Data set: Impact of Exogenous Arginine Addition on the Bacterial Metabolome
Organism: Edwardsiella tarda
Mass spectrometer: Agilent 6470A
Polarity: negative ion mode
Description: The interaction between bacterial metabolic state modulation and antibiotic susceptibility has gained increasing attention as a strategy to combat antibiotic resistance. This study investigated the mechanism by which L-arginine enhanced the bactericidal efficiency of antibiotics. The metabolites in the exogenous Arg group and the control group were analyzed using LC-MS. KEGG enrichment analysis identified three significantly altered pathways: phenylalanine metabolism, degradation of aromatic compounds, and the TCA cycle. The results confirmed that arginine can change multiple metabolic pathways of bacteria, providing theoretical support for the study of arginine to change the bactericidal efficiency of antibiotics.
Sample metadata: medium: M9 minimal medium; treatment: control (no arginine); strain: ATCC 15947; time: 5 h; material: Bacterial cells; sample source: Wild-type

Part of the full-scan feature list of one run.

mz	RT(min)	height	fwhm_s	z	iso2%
130.945	9.53	7.4e5	4	-	-
499.600	9.53	7.4e5	3	-	-
492.986	9.53	7.0e5	3	-	-
424.848	9.53	6.5e5	5	-	-
446.905	9.54	8.5e5	11	-	-
295.188	9.55	5.5e6	4	1	-
378.918	9.55	1.3e6	12	-	-
355.248	9.55	1.2e6	4	-	-
421.263	9.56	5.3e6	3	-	-
495.469	9.56	3.5e6	3	-	-
464.297	9.56	2.6e6	6	-	-
464.308	9.56	1.8e6	5	-	-
621.331	9.56	9.6e5	4	-	-
479.316	9.57	2.2e6	3	-	-
387.173	9.57	1.3e6	8	-	-
943.580	9.57	1.3e6	3	-	-
552.875	9.57	1.0e6	11	-	-
479.098	9.57	9.0e5	3	-	-
514.891	9.57	6.5e5	11	-	-
957.596	9.58	3.9e6	3	1	-
614.268	9.58	3.5e6	4	1	-
119.576	9.58	2.5e6	4	-	-
578.219	9.58	2.4e6	3	1	-
583.286	9.58	2.3e6	5	-	-
775.355	9.58	1.9e6	6	1	-
119.824	9.58	1.6e6	5	-	-
682.256	9.58	1.5e6	3	-	-
750.243	9.58	6.9e5	2	-	-
249.963	9.58	6.4e5	13	-	-
507.271	9.59	2.7e6	9	1	-
551.258	9.59	1.8e6	3	-	-
516.271	9.59	9.2e5	4	-	-
479.485	9.59	8.9e5	3	-	-
517.304	9.59	7.8e5	2	-	-
130.970	9.59	6.6e5	14	-	-
279.232	9.60	3.7e6	5	1	-
974.575	9.60	3.3e6	5	1	-
564.292	9.60	3.2e6	5	1	-
255.232	9.60	2.6e6	6	-	-
433.235	9.60	2.6e6	5	-	-
